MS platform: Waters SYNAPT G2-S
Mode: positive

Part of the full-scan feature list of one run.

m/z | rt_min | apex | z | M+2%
799.559 | 11.42 | 2.8e3 | - | -
857.604 | 11.42 | 2.4e3 | - | -
737.546 | 11.42 | 2.3e3 | - | -
702.538 | 11.42 | 2.2e3 | - | -
1128.682 | 11.42 | 1.9e3 | - | -
1097.796 | 11.46 | 2.7e3 | - | -
848.515 | 11.46 | 2.7e3 | - | -
656.537 | 11.50 | 2.9e3 | - | -
747.570 | 11.50 | 2.6e3 | - | -
696.577 | 11.50 | 2.5e3 | - | -
300.289 | 11.54 | 3.1e3 | - | -
662.505 | 11.54 | 2.9e3 | - | -
1009.744 | 11.54 | 2.7e3 | - | -
551.337 | 11.54 | 2.4e3 | - | -
230.165 | 11.54 | 2.1e3 | - | -
365.277 | 11.57 | 2.7e3 | - | -
403.361 | 11.57 | 2.5e3 | - | -
628.955 | 11.57 | 2.5e3 | - | -
708.485 | 11.60 | 3.2e3 | - | -
617.456 | 11.60 | 3.0e3 | - | -
283.282 | 11.60 | 2.9e3 | - | -
587.868 | 11.60 | 2.8e3 | - | -
659.604 | 11.60 | 2.8e3 | - | -
576.505 | 11.60 | 2.8e3 | - | -
309.204 | 11.60 | 2.6e3 | - | -
547.335 | 11.60 | 2.4e3 | - | -
437.235 | 11.60 | 2.4e3 | - | -
589.536 | 11.64 | 5.0e3 | - | -
710.541 | 11.64 | 3.3e3 | - | -
771.553 | 11.64 | 2.6e3 | - | -
778.045 | 11.64 | 2.4e3 | - | -
503.329 | 11.64 | 2.2e3 | - | -
573.359 | 11.64 | 2.1e3 | - | -
705.557 | 11.67 | 2.8e3 | - | -
367.333 | 11.67 | 2.8e3 | - | -
664.623 | 11.67 | 2.4e3 | - | -
1141.823 | 11.67 | 2.3e3 | - | -
700.561 | 11.71 | 4.6e3 | - | -
653.571 | 11.71 | 3.8e3 | - | -
692.495 | 11.74 | 3.7e3 | - | -
429.376 | 11.74 | 3.0e3 | - | -
616.959 | 11.74 | 2.9e3 | - | -
431.392 | 11.74 | 2.6e3 | - | -
409.182 | 11.74 | 2.6e3 | - | -
908.551 | 11.74 | 2.5e3 | - | -
605.455 | 11.78 | 6.0e3 | - | -
658.488 | 11.78 | 4.4e3 | - | -
676.520 | 11.78 | 3.4e3 | - | -
503.308 | 11.78 | 3.3e3 | - | -
677.472 | 11.78 | 2.6e3 | - | -
733.534 | 11.81 | 1.5e4 | - | -
660.435 | 11.81 | 2.7e3 | - | -
761.588 | 11.81 | 2.6e3 | - | -
671.564 | 11.81 | 2.6e3 | - | -
616.500 | 11.81 | 2.4e3 | - | -
590.484 | 11.86 | 2.8e3 | - | -
784.577 | 11.86 | 2.8e3 | - | -
533.386 | 11.86 | 2.8e3 | - | -
734.525 | 11.89 | 5.2e3 | - | -
483.370 | 11.89 | 3.7e3 | - | -
701.572 | 11.89 | 3.3e3 | - | -
1126.832 | 11.89 | 2.2e3 | - | -
577.480 | 11.92 | 4.0e3 | - | -
648.462 | 11.92 | 3.3e3 | - | -
464.836 | 11.92 | 3.2e3 | - | -
560.328 | 11.92 | 2.9e3 | - | -
743.578 | 11.96 | 2.5e3 | - | -
355.071 | 11.96 | 2.4e3 | - | -
651.474 | 11.99 | 4.0e3 | - | -
684.558 | 11.99 | 3.8e3 | - | -
650.483 | 11.99 | 2.8e3 | - | -
331.215 | 11.99 | 2.4e3 | - | -
559.514 | 11.99 | 2.3e3 | - | -
628.954 | 11.99 | 2.2e3 | - | -
749.534 | 12.03 | 3.2e3 | - | -
746.540 | 12.06 | 3.5e3 | - | -
1068.646 | 12.06 | 3.0e3 | - | -
784.490 | 12.06 | 2.7e3 | - | -
654.411 | 12.06 | 2.6e3 | - | -
965.718 | 12.06 | 2.4e3 | - | -
168.150 | 12.10 | 2.7e3 | - | -
579.862 | 12.10 | 2.2e3 | - | -
1082.804 | 12.10 | 2.2e3 | - | -
848.515 | 12.13 | 2.7e3 | - | -
538.491 | 12.13 | 2.6e3 | - | -
906.684 | 12.18 | 3.5e3 | - | -
672.530 | 12.18 | 2.6e3 | - | -
535.335 | 12.18 | 2.4e3 | - | -
632.397 | 12.18 | 2.4e3 | - | -
631.470 | 12.21 | 5.6e3 | 1 | -
560.503 | 12.21 | 3.5e3 | - | -
431.241 | 12.21 | 2.3e3 | - | -
714.475 | 12.24 | 2.6e3 | - | -
710.540 | 12.24 | 2.5e3 | - | -
647.501 | 12.24 | 2.2e3 | - | -
666.638 | 12.28 | 2.8e3 | - | -
799.561 | 12.28 | 2.8e3 | - | -
602.522 | 12.31 | 3.0e3 | - | -
734.520 | 12.31 | 2.9e3 | - | -
165.138 | 12.31 | 2.7e3 | - | -
437.237 | 12.31 | 2.2e3 | - | -
564.507 | 12.31 | 2.2e3 | - | -
778.044 | 12.31 | 2.2e3 | - | -
600.520 | 12.35 | 3.0e3 | - | -
701.571 | 12.35 | 2.6e3 | - | -
623.888 | 12.35 | 2.5e3 | - | -
745.589 | 12.38 | 2.8e3 | - | -
804.491 | 12.38 | 2.4e3 | - | -
727.951 | 12.38 | 2.3e3 | - | -
679.430 | 12.42 | 5.5e3 | - | -
475.324 | 12.42 | 3.5e3 | - | -
645.536 | 12.42 | 2.6e3 | - | -
501.339 | 12.42 | 2.6e3 | - | -
1185.850 | 12.42 | 2.5e3 | - | -
535.469 | 12.42 | 2.5e3 | - | -
965.719 | 12.42 | 2.4e3 | - | -
1126.830 | 12.42 | 2.3e3 | - | -
513.387 | 12.42 | 2.1e3 | - | -
595.372 | 12.45 | 3.3e3 | - | -
453.211 | 12.45 | 2.4e3 | - | -
743.573 | 12.45 | 2.2e3 | - | -
383.314 | 12.48 | 3.0e3 | - | -
757.637 | 12.48 | 2.6e3 | - | -
1097.796 | 12.48 | 2.3e3 | - | -
610.383 | 12.48 | 2.2e3 | - | -
565.425 | 12.53 | 1.0e4 | 1 | -
543.444 | 12.53 | 6.9e3 | - | -
707.511 | 12.53 | 3.3e3 | - | -
737.543 | 12.53 | 3.0e3 | - | -
1013.680 | 12.53 | 2.4e3 | - | -
355.071 | 12.53 | 2.3e3 | - | -
719.947 | 12.53 | 2.3e3 | - | -
548.900 | 12.53 | 2.2e3 | - | -
581.400 | 12.56 | 4.8e3 | - | -
367.333 | 12.56 | 2.7e3 | - | -
521.454 | 12.56 | 2.1e3 | - | -
381.252 | 12.56 | 2.1e3 | - | -
657.486 | 12.60 | 7.6e3 | - | -
785.573 | 12.60 | 3.4e3 | - | -
616.500 | 12.60 | 2.8e3 | - | -
230.165 | 12.60 | 2.5e3 | - | -
303.305 | 12.60 | 2.3e3 | - | -
725.609 | 12.60 | 2.1e3 | - | -
731.524 | 12.63 | 4.1e3 | - | -
869.667 | 12.63 | 2.5e3 | - | -
1141.823 | 12.63 | 2.3e3 | - | -
710.540 | 12.63 | 2.2e3 | - | -
661.489 | 12.67 | 3.5e3 | - | -
279.093 | 12.67 | 2.7e3 | - | -
785.488 | 12.67 | 2.6e3 | - | -
1170.857 | 12.67 | 2.4e3 | - | -
535.901 | 12.67 | 2.3e3 | - | -
503.307 | 12.70 | 3.3e3 | - | -
664.575 | 12.70 | 3.1e3 | - | -
651.476 | 12.70 | 3.0e3 | - | -
521.334 | 12.70 | 2.7e3 | - | -
616.959 | 12.70 | 2.0e3 | - | -
661.510 | 12.74 | 3.4e3 | - | -
632.394 | 12.74 | 2.5e3 | - | -
411.398 | 12.77 | 3.0e3 | - | -
383.315 | 12.77 | 3.0e3 | - | -
573.358 | 12.77 | 2.8e3 | - | -
309.204 | 12.77 | 2.4e3 | - | -
437.236 | 12.85 | 2.5e3 | - | -
790.658 | 12.85 | 2.5e3 | - | -
609.281 | 12.85 | 2.5e3 | - | -
695.490 | 12.85 | 2.3e3 | - | -
778.045 | 12.88 | 2.6e3 | 2 | -
752.407 | 12.88 | 2.4e3 | - | -
765.562 | 12.88 | 2.3e3 | - | -
675.498 | 12.92 | 3.6e3 | - | -
700.578 | 12.92 | 3.4e3 | - | -
214.089 | 12.92 | 3.1e3 | - | -
645.903 | 12.92 | 2.1e3 | - | -
556.443 | 12.95 | 2.5e3 | - | -
722.505 | 12.99 | 2.7e3 | - | -
365.277 | 12.99 | 2.4e3 | - | -
588.553 | 13.02 | 6.2e3 | - | -
672.530 | 13.02 | 2.4e3 | - | -
547.334 | 13.02 | 2.3e3 | - | -
721.527 | 13.09 | 3.3e3 | - | -
664.573 | 13.09 | 2.8e3 | - | -
296.295 | 13.09 | 2.1e3 | - | -
415.274 | 13.12 | 3.7e3 | - | -
631.556 | 13.12 | 3.5e3 | - | -
309.326 | 13.12 | 3.2e3 | - | -
734.521 | 13.16 | 3.7e3 | - | -
815.589 | 13.16 | 3.4e3 | - | -
409.182 | 13.16 | 2.7e3 | - | -
702.413 | 13.20 | 3.1e3 | - | -
654.410 | 13.20 | 2.6e3 | - | -
662.505 | 13.20 | 2.4e3 | - | -
639.899 | 13.24 | 3.0e3 | - | -
771.554 | 13.24 | 3.0e3 | - | -
697.934 | 13.27 | 3.4e3 | - | -
577.416 | 13.31 | 4.3e3 | - | -
566.570 | 13.34 | 7.7e3 | - | -
639.398 | 13.34 | 5.0e3 | - | -
683.925 | 13.34 | 3.5e3 | - | -
533.386 | 13.34 | 3.2e3 | - | -
